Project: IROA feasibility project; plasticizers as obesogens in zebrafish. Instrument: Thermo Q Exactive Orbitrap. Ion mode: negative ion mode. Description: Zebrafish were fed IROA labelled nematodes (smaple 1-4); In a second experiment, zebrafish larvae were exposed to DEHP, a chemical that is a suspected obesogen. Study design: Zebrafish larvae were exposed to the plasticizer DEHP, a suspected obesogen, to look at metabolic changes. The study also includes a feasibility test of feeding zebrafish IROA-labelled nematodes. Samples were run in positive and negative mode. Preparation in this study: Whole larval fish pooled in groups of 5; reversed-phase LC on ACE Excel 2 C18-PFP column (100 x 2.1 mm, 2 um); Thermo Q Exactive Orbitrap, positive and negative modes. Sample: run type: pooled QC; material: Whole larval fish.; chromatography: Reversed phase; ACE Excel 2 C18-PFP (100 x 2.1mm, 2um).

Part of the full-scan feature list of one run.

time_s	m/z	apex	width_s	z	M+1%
451	166.924	5.1e4	74	-	-
451	372.902	1.9e4	16	-	-
451	90.998	1.5e4	3	-	-
451	178.949	5.0e4	79	-	-
452	190.928	1.2e5	80	-	-
452	158.979	8.5e4	81	-	-
452	175.960	8.0e4	80	-	-
452	164.957	6.4e4	97	-	-
452	95.025	5.0e4	8	-	-
452	87.008	4.8e4	4	-	-
452	135.031	1.6e4	12	-	-
453	258.915	1.5e4	16	-	-
453	91.030	2.1e4	11	-	-
453	130.965	1.5e4	17	-	-
454	154.974	1.6e4	43	-	-
454	378.919	2.7e4	15	-	-
455	316.946	2.4e4	15	-	-
455	92.007	7.4e4	3	-	-
455	310.930	5.5e4	16	-	-
455	90.009	1.9e4	1	-	-
455	102.949	1.8e4	39	-	-
455	304.914	6.4e4	79	1	5
455	160.976	1.5e4	16	-	-
455	176.960	3.6e4	80	-	-
455	88.967	1.5e4	7	-	-
456	446.906	1.7e4	15	-	-
456	176.952	1.8e4	53	-	-
457	248.960	7.6e4	63	-	-
457	140.986	4.3e4	73	-	-
457	129.976	3.9e4	17	-	-
457	197.963	2.5e4	15	-	-
457	112.999	8.3e4	104	-	-
457	342.076	7.1e4	2	-	-
457	119.947	3.9e4	1	-	-
457	404.047	2.3e4	1	-	-
457	146.966	1.6e4	29	-	-
457	131.071	1.6e4	6	-	-
458	97.004	7.4e4	4	-	-
458	412.064	3.1e4	1	-	-
458	262.128	2.7e4	2	-	-
458	161.046	2.6e4	15	-	-
458	132.057	1.9e4	50	-	-
458	146.036	1.7e4	58	-	-
458	151.063	1.5e4	24	-	-
458	498.166	1.5e4	1	-	-
458	261.041	1.5e4	1	-	-
458	99.019	7.5e4	5	-	-
458	93.007	3.6e4	93	-	-
458	175.062	3.1e4	36	-	-
458	194.056	3.0e4	67	-	-
458	503.177	2.6e4	1	-	-
458	302.090	2.1e4	1	-	-
458	504.177	2.1e4	3	-	-
458	128.010	1.5e4	3	-	-
458	134.036	6.2e4	71	-	-
458	273.084	3.9e4	1	-	-
458	253.111	3.1e4	2	-	-
458	166.023	2.7e4	3	-	-
458	326.060	2.6e4	2	-	-
458	295.049	7.1e4	2	-	-
458	666.283	7.1e4	2	1	32
458	121.030	6.9e4	3	-	-
458	76.030	6.1e4	1	-	-
458	672.303	5.5e4	2	-	-
458	497.161	4.6e4	2	-	-
458	318.079	4.2e4	2	-	-
458	131.998	3.5e4	2	-	-
458	75.030	3.5e4	1	-	-
458	154.062	3.4e4	54	-	-
458	162.112	2.6e4	2	-	-
459	674.298	1.1e5	2	-	-
459	89.991	9.6e4	16	-	-
459	312.095	7.8e4	3	-	-
459	133.014	6.6e4	3	-	-
459	412.203	6.6e4	2	-	-
459	87.008	5.8e4	32	-	-
459	244.074	5.8e4	2	-	-
459	126.031	4.8e4	75	-	-
459	210.973	3.4e4	3	-	-
459	434.183	3.2e4	2	-	-
459	690.271	1.7e4	2	-	-
459	222.097	1.7e4	1	-	-
459	252.093	9.6e4	3	-	-
459	427.239	8.9e4	2	-	-
459	169.126	5.6e4	2	-	-
459	230.114	5.2e4	2	-	-
459	94.980	4.3e4	3	-	-
459	213.788	4.3e4	2	-	-
459	206.410	3.4e4	2	-	-
459	145.085	1.5e4	2	-	-
459	92.007	9.8e4	11	-	-
459	432.173	8.4e4	3	1	38
459	124.051	6.8e4	99	-	-
459	417.205	5.2e4	2	-	-
459	152.100	5.1e4	3	-	-
459	236.102	4.7e4	3	-	-
459	304.077	4.2e4	2	-	-
459	452.227	4.1e4	2	-	-
459	698.288	3.8e4	2	-	-
459	673.303	3.8e4	2	-	-
459	228.099	3.5e4	2	-	-
459	187.062	2.9e4	4	-	-
459	911.405	2.9e4	2	-	-
459	687.330	1.8e4	1	-	-
459	201.077	1.6e4	5	-	-
459	903.394	1.5e4	2	-	-
459	682.265	1.5e4	2	-	-
459	271.069	1.4e5	3	-	-
459	136.051	1.1e5	91	-	-
459	680.317	1.0e5	3	1	47
459	511.198	9.4e4	3	1	52
459	430.244	9.4e4	2	-	-
459	140.047	7.3e4	89	-	-
459	155.046	6.1e4	82	-	-
459	148.051	5.4e4	59	-	-
459	107.036	4.8e4	71	-	-
459	271.141	4.6e4	2	-	-
459	163.063	4.0e4	51	-	-
459	182.057	3.9e4	12	-	-
459	130.041	3.5e4	17	-	-
459	191.020	3.5e4	2	-	-
459	249.091	2.9e4	2	-	-
459	671.286	2.5e4	1	-	-
459	220.939	1.4e5	4	-	-
459	519.215	1.1e5	3	-	-
459	326.096	8.6e4	3	-	-
459	688.338	6.9e4	2	-	-
459	97.040	6.5e4	9	-	-
459	431.250	5.3e4	2	-	-
459	164.047	5.0e4	68	-	-
459	388.067	3.4e4	3	-	-
459	449.222	3.3e4	2	-	-
459	259.121	3.2e4	2	-	-
459	150.067	3.0e4	24	-	-
459	193.073	3.0e4	2	-	-
459	502.162	2.7e4	1	-	-
459	467.201	2.7e4	2	-	-
459	209.069	2.2e4	1	-	-
459	184.072	1.5e4	4	-	-
460	152.047	1.4e5	83	-	-
460	116.035	9.1e4	114	-	-
460	214.446	7.0e4	3	-	-
460	95.025	4.9e4	13	-	-
460	179.057	3.3e4	10	-	-
460	149.046	2.3e4	57	-	-
460	453.232	2.2e4	1	-	-
460	157.051	2.1e4	4	-	-
460	148.025	2.1e4	2	-	-
460	302.090	2.0e4	1	-	-
460	228.960	2.0e4	12	-	-
460	310.107	4.5e4	4	-	-
460	334.079	4.5e4	4	-	-
460	117.019	3.9e4	3	-	-
460	120.057	3.4e4	97	-	-
460	131.036	3.3e4	18	-	-
460	189.077	2.8e4	1	-	-
460	191.057	2.4e4	40	-	-
460	196.072	2.3e4	1	-	-
460	173.056	2.0e4	1	-	-
460	181.073	2.0e4	1	-	-
460	205.789	1.9e4	1	-	-
460	161.082	1.8e4	2	-	-
460	328.100	1.8e4	3	-	-
460	157.062	1.7e4	9	-	-
460	88.967	1.6e4	10	-	-
460	177.078	1.6e4	1	-	-
460	173.047	1.6e4	1	-	-
460	274.075	9.3e4	3	-	-
460	360.049	3.3e4	2	-	-
460	518.213	1.5e4	2	-	-
460	299.097	8.2e4	2	-	-
460	284.096	3.1e4	2	-	-
460	334.047	2.9e4	4	-	-
460	291.078	2.2e4	1	-	-
460	509.186	2.1e4	2	-	-
460	340.066	1.9e4	2	-	-
460	128.010	1.7e4	6	-	-
460	368.059	1.7e4	2	-	-
460	151.051	1.6e4	7	-	-
460	333.041	1.6e4	2	-	-
460	320.073	1.6e4	2	-	-
461	350.093	1.4e5	3	-	-
461	412.064	6.1e4	2	-	-
461	342.076	4.1e4	2	-	-
461	349.092	1.6e4	2	-	-
461	135.031	1.5e4	15	-	-
461	91.026	1.5e4	36	-	-
461	145.026	1.5e4	14	-	-
461	92.025	8.8e4	7	-	-
461	202.992	2.7e4	2	-	-
461	153.076	2.4e4	13	-	-
461	480.050	1.8e4	2	-	-
461	404.047	1.5e4	2	-	-
461	99.019	6.6e4	24	-	-
461	152.978	4.7e4	50	-	-
461	232.980	2.3e4	1	-	-
461	418.083	2.2e4	2	-	-
461	89.011	1.6e4	1	-	-
462	180.923	1.6e4	35	-	-
462	171.002	1.5e4	7	-	-
